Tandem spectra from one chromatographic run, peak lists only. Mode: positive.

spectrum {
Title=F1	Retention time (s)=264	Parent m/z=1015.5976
#1 m/z: 355.259, y: 6
#2 m/z: 462.265, y: 10
#3 m/z: 464.281, y: 50
#4 m/z: 465.282, y: 15
#5 m/z: 480.276, y: 100
#6 m/z: 481.279, y: 32
#7 m/z: 482.283, y: 15
#8 m/z: 498.287, y: 53
#9 m/z: 499.289, y: 18
#10 m/z: 516.297, y: 15
}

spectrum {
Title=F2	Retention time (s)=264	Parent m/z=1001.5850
#1 m/z: 450.266, y: 100
#2 m/z: 451.265, y: 26
#3 m/z: 464.278, y: 27
#4 m/z: 468.275, y: 39
#5 m/z: 469.279, y: 14
#6 m/z: 480.277, y: 70
#7 m/z: 481.280, y: 30
#8 m/z: 486.289, y: 38
#9 m/z: 487.291, y: 15
#10 m/z: 498.288, y: 33
}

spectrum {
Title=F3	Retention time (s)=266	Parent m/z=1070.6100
#1 m/z: 462.265, y: 9
#2 m/z: 463.271, y: 3
#3 m/z: 480.277, y: 100
#4 m/z: 481.281, y: 32
#5 m/z: 482.280, y: 9
#6 m/z: 498.287, y: 19
#7 m/z: 499.291, y: 6
#8 m/z: 516.296, y: 20
#9 m/z: 517.298, y: 6
#10 m/z: 520.269, y: 4
}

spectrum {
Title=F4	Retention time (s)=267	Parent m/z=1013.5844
#1 m/z: 309.256, y: 8
#2 m/z: 355.262, y: 17
#3 m/z: 462.268, y: 9
#4 m/z: 480.276, y: 97
#5 m/z: 481.281, y: 30
#6 m/z: 482.281, y: 9
#7 m/z: 498.287, y: 100
#8 m/z: 499.290, y: 29
#9 m/z: 500.288, y: 9
#10 m/z: 516.299, y: 7
}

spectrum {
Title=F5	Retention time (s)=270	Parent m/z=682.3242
#1 m/z: 148.007, y: 46
#2 m/z: 339.264, y: 16
#3 m/z: 397.272, y: 20
#4 m/z: 464.282, y: 100
#5 m/z: 465.287, y: 34
#6 m/z: 486.265, y: 67
#7 m/z: 487.268, y: 16
#8 m/z: 504.272, y: 51
#9 m/z: 505.276, y: 15
#10 m/z: 522.281, y: 25
}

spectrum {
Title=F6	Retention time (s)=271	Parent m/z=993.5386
#1 m/z: 464.281, y: 92
#2 m/z: 465.286, y: 27
#3 m/z: 466.281, y: 9
#4 m/z: 482.292, y: 47
#5 m/z: 483.296, y: 13
#6 m/z: 484.295, y: 4
#7 m/z: 500.303, y: 100
#8 m/z: 501.305, y: 30
#9 m/z: 502.304, y: 10
}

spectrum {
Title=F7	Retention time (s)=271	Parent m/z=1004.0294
#1 m/z: 464.282, y: 81
#2 m/z: 465.285, y: 20
#3 m/z: 482.290, y: 43
#4 m/z: 483.297, y: 15
#5 m/z: 500.302, y: 100
#6 m/z: 501.307, y: 31
#7 m/z: 502.300, y: 11
#8 m/z: 522.284, y: 29
#9 m/z: 684.339, y: 65
#10 m/z: 685.343, y: 23
}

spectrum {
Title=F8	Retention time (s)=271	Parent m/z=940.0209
#1 m/z: 343.265, y: 5
#2 m/z: 464.282, y: 100
#3 m/z: 465.286, y: 30
#4 m/z: 466.280, y: 8
#5 m/z: 482.290, y: 45
#6 m/z: 483.296, y: 13
#7 m/z: 500.301, y: 84
#8 m/z: 501.307, y: 25
#9 m/z: 502.300, y: 9
#10 m/z: 684.343, y: 5
}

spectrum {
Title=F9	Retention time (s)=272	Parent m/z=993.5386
#1 m/z: 464.281, y: 94
#2 m/z: 465.284, y: 29
#3 m/z: 466.283, y: 9
#4 m/z: 482.291, y: 47
#5 m/z: 483.294, y: 14
#6 m/z: 484.295, y: 5
#7 m/z: 500.302, y: 100
#8 m/z: 501.306, y: 30
#9 m/z: 502.302, y: 9
}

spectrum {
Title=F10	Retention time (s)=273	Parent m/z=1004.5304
#1 m/z: 464.281, y: 87
#2 m/z: 465.284, y: 27
#3 m/z: 482.290, y: 44
#4 m/z: 483.296, y: 12
#5 m/z: 500.302, y: 100
#6 m/z: 501.308, y: 30
#7 m/z: 522.282, y: 28
#8 m/z: 523.286, y: 11
#9 m/z: 684.338, y: 67
#10 m/z: 685.345, y: 24
}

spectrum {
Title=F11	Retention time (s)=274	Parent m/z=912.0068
#1 m/z: 464.281, y: 100
#2 m/z: 465.284, y: 32
#3 m/z: 466.280, y: 9
#4 m/z: 482.292, y: 35
#5 m/z: 483.295, y: 11
#6 m/z: 484.294, y: 5
#7 m/z: 500.304, y: 61
#8 m/z: 501.304, y: 16
#9 m/z: 502.302, y: 5
}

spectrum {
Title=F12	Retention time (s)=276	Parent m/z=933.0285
#1 m/z: 343.261, y: 8
#2 m/z: 361.270, y: 7
#3 m/z: 464.281, y: 100
#4 m/z: 465.284, y: 30
#5 m/z: 466.281, y: 8
#6 m/z: 482.293, y: 42
#7 m/z: 483.294, y: 13
#8 m/z: 500.304, y: 75
#9 m/z: 501.309, y: 26
#10 m/z: 502.303, y: 7
}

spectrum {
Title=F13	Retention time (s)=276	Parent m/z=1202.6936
#1 m/z: 464.282, y: 100
#2 m/z: 465.285, y: 25
#3 m/z: 466.273, y: 6
#4 m/z: 482.293, y: 43
#5 m/z: 483.291, y: 11
#6 m/z: 484.294, y: 4
#7 m/z: 500.303, y: 61
#8 m/z: 501.308, y: 18
#9 m/z: 502.309, y: 6
#10 m/z: 684.341, y: 6
}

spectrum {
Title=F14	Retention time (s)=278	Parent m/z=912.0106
#1 m/z: 464.281, y: 100
#2 m/z: 465.285, y: 30
#3 m/z: 466.284, y: 9
#4 m/z: 480.270, y: 6
#5 m/z: 482.289, y: 34
#6 m/z: 483.294, y: 10
#7 m/z: 484.292, y: 5
#8 m/z: 498.289, y: 7
#9 m/z: 500.301, y: 53
#10 m/z: 501.302, y: 17
}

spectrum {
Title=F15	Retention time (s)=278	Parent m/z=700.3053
#1 m/z: 184.073, y: 6
#2 m/z: 291.166, y: 5
#3 m/z: 464.269, y: 5
#4 m/z: 464.289, y: 5
#5 m/z: 520.242, y: 35
#6 m/z: 521.242, y: 12
#7 m/z: 527.380, y: 10
#8 m/z: 538.256, y: 13
#9 m/z: 539.260, y: 6
#10 m/z: 700.307, y: 100
}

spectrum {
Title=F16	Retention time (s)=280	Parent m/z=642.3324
#1 m/z: 126.025, y: 31
#2 m/z: 150.092, y: 12
#3 m/z: 273.160, y: 11
#4 m/z: 291.170, y: 43
#5 m/z: 293.181, y: 13
#6 m/z: 323.272, y: 30
#7 m/z: 341.283, y: 40
#8 m/z: 466.295, y: 100
#9 m/z: 467.299, y: 34
#10 m/z: 468.300, y: 12
}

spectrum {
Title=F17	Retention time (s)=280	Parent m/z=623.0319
#1 m/z: 393.971, y: 23
#2 m/z: 413.975, y: 15
#3 m/z: 415.971, y: 16
#4 m/z: 455.987, y: 20
#5 m/z: 475.994, y: 23
#6 m/z: 477.990, y: 39
#7 m/z: 540.006, y: 100
#8 m/z: 541.009, y: 12
#9 m/z: 558.017, y: 37
#10 m/z: 623.032, y: 99
}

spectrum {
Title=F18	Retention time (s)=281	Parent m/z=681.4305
#1 m/z: 131.121, y: 46
#2 m/z: 148.006, y: 45
#3 m/z: 273.163, y: 32
#4 m/z: 291.168, y: 38
#5 m/z: 339.259, y: 30
#6 m/z: 464.284, y: 100
#7 m/z: 469.381, y: 85
#8 m/z: 486.267, y: 51
#9 m/z: 487.385, y: 39
#10 m/z: 504.270, y: 30
}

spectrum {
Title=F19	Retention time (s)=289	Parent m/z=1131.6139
#1 m/z: 401.265, y: 7
#2 m/z: 464.285, y: 19
#3 m/z: 465.284, y: 7
#4 m/z: 500.303, y: 9
#5 m/z: 501.288, y: 6
#6 m/z: 519.296, y: 6
#7 m/z: 537.305, y: 11
#8 m/z: 577.298, y: 100
#9 m/z: 578.302, y: 32
#10 m/z: 579.301, y: 8
}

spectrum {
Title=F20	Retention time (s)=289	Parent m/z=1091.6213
#1 m/z: 343.263, y: 23
#2 m/z: 357.279, y: 25
#3 m/z: 464.279, y: 37
#4 m/z: 501.284, y: 76
#5 m/z: 502.282, y: 24
#6 m/z: 519.300, y: 21
#7 m/z: 537.305, y: 100
#8 m/z: 538.255, y: 29
#9 m/z: 538.307, y: 37
#10 m/z: 577.303, y: 26
}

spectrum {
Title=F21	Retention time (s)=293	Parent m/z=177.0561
#1 m/z: 121.032, y: 34
#2 m/z: 122.037, y: 5
#3 m/z: 149.025, y: 100
#4 m/z: 150.029, y: 14
#5 m/z: 167.034, y: 5
}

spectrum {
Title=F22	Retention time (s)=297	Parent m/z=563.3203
#1 m/z: 149.136, y: 8
#2 m/z: 181.012, y: 7
#3 m/z: 199.024, y: 74
#4 m/z: 203.055, y: 11
#5 m/z: 345.271, y: 7
#6 m/z: 371.303, y: 7
#7 m/z: 385.271, y: 13
#8 m/z: 482.287, y: 8
#9 m/z: 561.305, y: 33
#10 m/z: 563.315, y: 100
}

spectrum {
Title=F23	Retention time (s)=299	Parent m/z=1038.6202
#1 m/z: 339.275, y: 6
#2 m/z: 343.258, y: 11
#3 m/z: 464.282, y: 28
#4 m/z: 465.282, y: 15
#5 m/z: 482.292, y: 100
#6 m/z: 483.296, y: 36
#7 m/z: 484.295, y: 8
#8 m/z: 500.302, y: 10
#9 m/z: 522.291, y: 6
#10 m/z: 544.261, y: 8
}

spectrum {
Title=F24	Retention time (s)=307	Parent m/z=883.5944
#1 m/z: 149.134, y: 4
#2 m/z: 163.150, y: 5
#3 m/z: 235.170, y: 5
#4 m/z: 285.258, y: 14
#5 m/z: 309.257, y: 28
#6 m/z: 310.258, y: 7
#7 m/z: 327.267, y: 43
#8 m/z: 328.270, y: 10
#9 m/z: 345.277, y: 100
#10 m/z: 346.281, y: 26
}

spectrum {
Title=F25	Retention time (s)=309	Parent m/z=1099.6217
#1 m/z: 199.022, y: 17
#2 m/z: 345.279, y: 12
#3 m/z: 346.283, y: 6
#4 m/z: 385.269, y: 4
#5 m/z: 503.305, y: 3
#6 m/z: 561.302, y: 100
#7 m/z: 562.308, y: 33
#8 m/z: 563.310, y: 6
}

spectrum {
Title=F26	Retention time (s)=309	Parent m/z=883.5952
#1 m/z: 209.155, y: 10
#2 m/z: 285.256, y: 28
#3 m/z: 299.276, y: 9
#4 m/z: 309.259, y: 26
#5 m/z: 327.270, y: 40
#6 m/z: 328.270, y: 12
#7 m/z: 345.279, y: 100
#8 m/z: 346.289, y: 24
#9 m/z: 464.282, y: 10
#10 m/z: 471.295, y: 9
}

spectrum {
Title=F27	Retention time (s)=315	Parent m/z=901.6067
#1 m/z: 141.020, y: 15
#2 m/z: 285.263, y: 24
#3 m/z: 309.258, y: 31
#4 m/z: 327.267, y: 44
#5 m/z: 343.259, y: 40
#6 m/z: 345.276, y: 100
#7 m/z: 346.280, y: 21
#8 m/z: 361.272, y: 19
#9 m/z: 503.297, y: 33
#10 m/z: 521.307, y: 38
}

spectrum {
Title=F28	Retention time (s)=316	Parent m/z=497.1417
#1 m/z: 104.111, y: 8
#2 m/z: 126.024, y: 15
#3 m/z: 149.026, y: 15
#4 m/z: 184.075, y: 33
#5 m/z: 193.051, y: 84
#6 m/z: 194.057, y: 11
#7 m/z: 251.092, y: 100
#8 m/z: 252.096, y: 18
#9 m/z: 464.279, y: 11
#10 m/z: 497.141, y: 52
}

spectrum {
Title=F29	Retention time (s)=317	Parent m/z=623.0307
#1 m/z: 393.970, y: 24
#2 m/z: 413.979, y: 14
#3 m/z: 415.971, y: 14
#4 m/z: 455.988, y: 20
#5 m/z: 475.994, y: 30
#6 m/z: 477.989, y: 45
#7 m/z: 540.005, y: 100
#8 m/z: 541.005, y: 12
#9 m/z: 558.016, y: 40
#10 m/z: 623.035, y: 92
}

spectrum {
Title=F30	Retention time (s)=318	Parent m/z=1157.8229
#1 m/z: 343.262, y: 13
#2 m/z: 344.265, y: 6
#3 m/z: 361.273, y: 12
#4 m/z: 362.276, y: 6
#5 m/z: 396.309, y: 6
#6 m/z: 401.265, y: 100
#7 m/z: 402.268, y: 24
#8 m/z: 758.564, y: 5
#9 m/z: 779.543, y: 24
#10 m/z: 780.547, y: 13
}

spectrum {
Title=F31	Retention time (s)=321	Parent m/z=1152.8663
#1 m/z: 343.261, y: 91
#2 m/z: 344.266, y: 25
#3 m/z: 361.273, y: 92
#4 m/z: 362.275, y: 22
#5 m/z: 379.282, y: 24
#6 m/z: 396.309, y: 46
#7 m/z: 399.250, y: 19
#8 m/z: 401.264, y: 100
#9 m/z: 757.561, y: 28
#10 m/z: 758.567, y: 15
}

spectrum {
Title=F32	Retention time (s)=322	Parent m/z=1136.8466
#1 m/z: 184.074, y: 100
#2 m/z: 185.077, y: 6
#3 m/z: 343.261, y: 8
#4 m/z: 361.273, y: 4
#5 m/z: 758.570, y: 37
#6 m/z: 759.572, y: 18
#7 m/z: 760.571, y: 5
}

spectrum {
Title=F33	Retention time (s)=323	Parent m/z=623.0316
#1 m/z: 393.966, y: 23
#2 m/z: 413.977, y: 14
#3 m/z: 415.970, y: 11
#4 m/z: 455.986, y: 17
#5 m/z: 475.991, y: 22
#6 m/z: 477.987, y: 39
#7 m/z: 540.006, y: 94
#8 m/z: 541.008, y: 10
#9 m/z: 558.017, y: 32
#10 m/z: 623.031, y: 100
}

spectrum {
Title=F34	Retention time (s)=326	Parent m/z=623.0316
#1 m/z: 331.956, y: 16
#2 m/z: 393.970, y: 22
#3 m/z: 415.972, y: 15
#4 m/z: 455.986, y: 21
#5 m/z: 475.997, y: 18
#6 m/z: 477.988, y: 41
#7 m/z: 540.007, y: 100
#8 m/z: 541.013, y: 11
#9 m/z: 558.017, y: 37
#10 m/z: 623.034, y: 82
}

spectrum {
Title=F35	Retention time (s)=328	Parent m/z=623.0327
#1 m/z: 331.957, y: 15
#2 m/z: 393.970, y: 21
#3 m/z: 413.981, y: 15
#4 m/z: 415.974, y: 13
#5 m/z: 455.989, y: 24
#6 m/z: 475.989, y: 21
#7 m/z: 477.990, y: 39
#8 m/z: 540.006, y: 89
#9 m/z: 558.015, y: 31
#10 m/z: 623.032, y: 100
}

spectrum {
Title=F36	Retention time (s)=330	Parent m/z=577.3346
#1 m/z: 203.048, y: 3
#2 m/z: 343.268, y: 2
#3 m/z: 358.266, y: 2
#4 m/z: 367.299, y: 4
#5 m/z: 401.269, y: 8
#6 m/z: 402.245, y: 2
#7 m/z: 402.281, y: 3
#8 m/z: 538.256, y: 2
#9 m/z: 575.320, y: 20
#10 m/z: 577.336, y: 100
}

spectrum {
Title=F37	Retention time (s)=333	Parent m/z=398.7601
#1 m/z: 125.003, y: 8
#2 m/z: 163.017, y: 10
#3 m/z: 184.070, y: 9
#4 m/z: 319.196, y: 21
#5 m/z: 320.198, y: 7
#6 m/z: 331.218, y: 11
#7 m/z: 337.204, y: 100
#8 m/z: 338.202, y: 21
#9 m/z: 343.264, y: 11
#10 m/z: 355.214, y: 21
}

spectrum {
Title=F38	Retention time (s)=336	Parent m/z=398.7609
#1 m/z: 163.018, y: 13
#2 m/z: 181.029, y: 10
#3 m/z: 237.224, y: 14
#4 m/z: 319.195, y: 12
#5 m/z: 331.212, y: 10
#6 m/z: 337.203, y: 100
#7 m/z: 338.203, y: 13
#8 m/z: 343.263, y: 10
#9 m/z: 355.200, y: 12
#10 m/z: 355.219, y: 12
}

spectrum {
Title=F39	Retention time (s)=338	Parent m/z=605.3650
#1 m/z: 184.076, y: 4
#2 m/z: 199.023, y: 17
#3 m/z: 217.033, y: 16
#4 m/z: 409.300, y: 7
#5 m/z: 427.316, y: 100
#6 m/z: 428.320, y: 33
#7 m/z: 445.327, y: 12
#8 m/z: 446.332, y: 5
#9 m/z: 603.345, y: 26
#10 m/z: 605.362, y: 16
}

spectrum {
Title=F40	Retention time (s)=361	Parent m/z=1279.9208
#1 m/z: 104.108, y: 5
#2 m/z: 184.074, y: 100
#3 m/z: 185.078, y: 7
#4 m/z: 522.352, y: 72
#5 m/z: 523.357, y: 22
#6 m/z: 524.359, y: 4
#7 m/z: 758.569, y: 71
#8 m/z: 759.573, y: 37
#9 m/z: 760.577, y: 10
#10 m/z: 1279.925, y: 40
}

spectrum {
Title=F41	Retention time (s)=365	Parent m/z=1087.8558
#1 m/z: 285.258, y: 7
#2 m/z: 309.256, y: 11
#3 m/z: 327.267, y: 28
#4 m/z: 328.270, y: 7
#5 m/z: 345.277, y: 100
#6 m/z: 346.280, y: 24
#7 m/z: 347.284, y: 4
}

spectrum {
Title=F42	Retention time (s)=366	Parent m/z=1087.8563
#1 m/z: 149.134, y: 3
#2 m/z: 181.122, y: 3
#3 m/z: 285.257, y: 7
#4 m/z: 309.258, y: 11
#5 m/z: 310.256, y: 4
#6 m/z: 327.266, y: 31
#7 m/z: 328.269, y: 6
#8 m/z: 345.277, y: 100
#9 m/z: 346.281, y: 24
#10 m/z: 347.286, y: 4
}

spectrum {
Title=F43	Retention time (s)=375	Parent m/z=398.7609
#1 m/z: 125.004, y: 5
#2 m/z: 163.018, y: 9
#3 m/z: 181.028, y: 5
#4 m/z: 184.075, y: 8
#5 m/z: 319.192, y: 14
#6 m/z: 331.215, y: 12
#7 m/z: 337.202, y: 100
#8 m/z: 338.209, y: 20
#9 m/z: 355.213, y: 14
#10 m/z: 360.211, y: 4
}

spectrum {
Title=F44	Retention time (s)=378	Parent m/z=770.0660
#1 m/z: 146.983, y: 5
#2 m/z: 184.075, y: 100
#3 m/z: 185.079, y: 6
#4 m/z: 597.485, y: 8
#5 m/z: 598.493, y: 3
#6 m/z: 721.478, y: 8
#7 m/z: 758.572, y: 11
#8 m/z: 759.572, y: 6
}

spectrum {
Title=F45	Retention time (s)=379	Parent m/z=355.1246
#1 m/z: 273.067, y: 4
#2 m/z: 280.044, y: 5
#3 m/z: 293.071, y: 4
#4 m/z: 295.068, y: 96
#5 m/z: 296.071, y: 14
#6 m/z: 313.078, y: 100
#7 m/z: 314.080, y: 15
}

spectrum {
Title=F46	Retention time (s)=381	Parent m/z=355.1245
#1 m/z: 280.045, y: 6
#2 m/z: 293.072, y: 5
#3 m/z: 295.067, y: 100
#4 m/z: 296.070, y: 15
#5 m/z: 313.077, y: 85
#6 m/z: 314.080, y: 12
}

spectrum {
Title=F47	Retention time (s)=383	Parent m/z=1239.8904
#1 m/z: 184.074, y: 100
#2 m/z: 185.075, y: 5
#3 m/z: 758.569, y: 68
#4 m/z: 759.572, y: 33
#5 m/z: 760.583, y: 7
#6 m/z: 780.559, y: 5
}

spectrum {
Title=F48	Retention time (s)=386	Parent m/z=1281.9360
#1 m/z: 104.110, y: 8
#2 m/z: 184.074, y: 100
#3 m/z: 185.077, y: 4
#4 m/z: 524.368, y: 75
#5 m/z: 525.372, y: 23
#6 m/z: 526.372, y: 4
#7 m/z: 758.569, y: 78
#8 m/z: 759.571, y: 37
#9 m/z: 760.576, y: 9
#10 m/z: 1281.939, y: 40
}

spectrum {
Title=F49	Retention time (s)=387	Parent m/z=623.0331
#1 m/z: 331.951, y: 14
#2 m/z: 393.972, y: 18
#3 m/z: 413.974, y: 18
#4 m/z: 415.970, y: 14
#5 m/z: 455.984, y: 22
#6 m/z: 475.994, y: 21
#7 m/z: 477.987, y: 40
#8 m/z: 540.004, y: 100
#9 m/z: 558.016, y: 23
#10 m/z: 623.033, y: 90
}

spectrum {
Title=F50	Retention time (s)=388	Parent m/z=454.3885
#1 m/z: 98.100, y: 6
#2 m/z: 108.089, y: 6
#3 m/z: 121.112, y: 6
#4 m/z: 144.102, y: 17
#5 m/z: 149.132, y: 6
#6 m/z: 174.069, y: 6
#7 m/z: 293.289, y: 11
#8 m/z: 395.316, y: 7
#9 m/z: 415.271, y: 8
#10 m/z: 454.385, y: 100
}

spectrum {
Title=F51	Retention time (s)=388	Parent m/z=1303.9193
#1 m/z: 184.075, y: 68
#2 m/z: 524.365, y: 28
#3 m/z: 546.295, y: 19
#4 m/z: 546.343, y: 52
#5 m/z: 547.357, y: 22
#6 m/z: 780.560, y: 100
#7 m/z: 781.540, y: 41
#8 m/z: 782.574, y: 21
#9 m/z: 784.596, y: 22
#10 m/z: 1303.923, y: 47
}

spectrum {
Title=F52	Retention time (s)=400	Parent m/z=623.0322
#1 m/z: 393.961, y: 20
#2 m/z: 413.972, y: 20
#3 m/z: 415.975, y: 14
#4 m/z: 455.993, y: 21
#5 m/z: 475.991, y: 22
#6 m/z: 477.987, y: 36
#7 m/z: 540.004, y: 81
#8 m/z: 541.015, y: 14
#9 m/z: 558.017, y: 33
#10 m/z: 623.029, y: 100
}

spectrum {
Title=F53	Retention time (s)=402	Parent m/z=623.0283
#1 m/z: 184.071, y: 14
#2 m/z: 393.973, y: 28
#3 m/z: 415.971, y: 15
#4 m/z: 455.984, y: 19
#5 m/z: 475.987, y: 22
#6 m/z: 477.990, y: 40
#7 m/z: 540.004, y: 100
#8 m/z: 541.002, y: 13
#9 m/z: 558.010, y: 26
#10 m/z: 623.030, y: 87
}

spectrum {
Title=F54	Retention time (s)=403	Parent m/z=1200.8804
#1 m/z: 146.983, y: 3
#2 m/z: 184.074, y: 9
#3 m/z: 597.484, y: 5
#4 m/z: 721.476, y: 16
#5 m/z: 722.479, y: 6
#6 m/z: 780.550, y: 100
#7 m/z: 781.553, y: 46
#8 m/z: 782.559, y: 14
#9 m/z: 784.586, y: 5
}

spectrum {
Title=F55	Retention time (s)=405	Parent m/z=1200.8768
#1 m/z: 184.074, y: 11
#2 m/z: 597.484, y: 6
#3 m/z: 721.478, y: 18
#4 m/z: 722.483, y: 7
#5 m/z: 780.550, y: 100
#6 m/z: 781.553, y: 46
#7 m/z: 782.559, y: 12
#8 m/z: 784.586, y: 5
}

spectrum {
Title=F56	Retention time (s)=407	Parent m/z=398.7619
#1 m/z: 163.017, y: 13
#2 m/z: 184.074, y: 5
#3 m/z: 313.205, y: 4
#4 m/z: 319.193, y: 15
#5 m/z: 331.221, y: 7
#6 m/z: 337.129, y: 5
#7 m/z: 337.203, y: 100
#8 m/z: 338.208, y: 21
#9 m/z: 355.213, y: 16
#10 m/z: 360.217, y: 5
}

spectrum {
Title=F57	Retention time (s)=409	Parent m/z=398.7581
#1 m/z: 124.995, y: 5
#2 m/z: 163.021, y: 9
#3 m/z: 184.077, y: 5
#4 m/z: 319.193, y: 13
#5 m/z: 331.213, y: 7
#6 m/z: 337.203, y: 100
#7 m/z: 338.203, y: 21
#8 m/z: 355.211, y: 13
#9 m/z: 356.215, y: 4
#10 m/z: 360.215, y: 5
}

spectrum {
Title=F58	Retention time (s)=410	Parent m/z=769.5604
#1 m/z: 146.983, y: 8
#2 m/z: 184.074, y: 100
#3 m/z: 185.079, y: 5
#4 m/z: 597.482, y: 5
#5 m/z: 721.478, y: 7
#6 m/z: 722.488, y: 3
#7 m/z: 758.569, y: 10
#8 m/z: 759.573, y: 5
}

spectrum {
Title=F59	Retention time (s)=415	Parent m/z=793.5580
#1 m/z: 146.983, y: 8
#2 m/z: 184.074, y: 100
#3 m/z: 623.499, y: 4
#4 m/z: 721.481, y: 4
#5 m/z: 747.492, y: 4
#6 m/z: 780.550, y: 10
#7 m/z: 781.559, y: 3
}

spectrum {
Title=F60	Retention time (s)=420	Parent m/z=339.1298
#1 m/z: 264.050, y: 4
#2 m/z: 279.073, y: 100
#3 m/z: 280.076, y: 14
#4 m/z: 297.083, y: 73
#5 m/z: 298.086, y: 12
}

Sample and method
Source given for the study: animalia
Instrument: maXis
Preparation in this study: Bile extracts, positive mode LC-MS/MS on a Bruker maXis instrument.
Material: bile
Method: positive mode LC-MS/MS, maXis
Project: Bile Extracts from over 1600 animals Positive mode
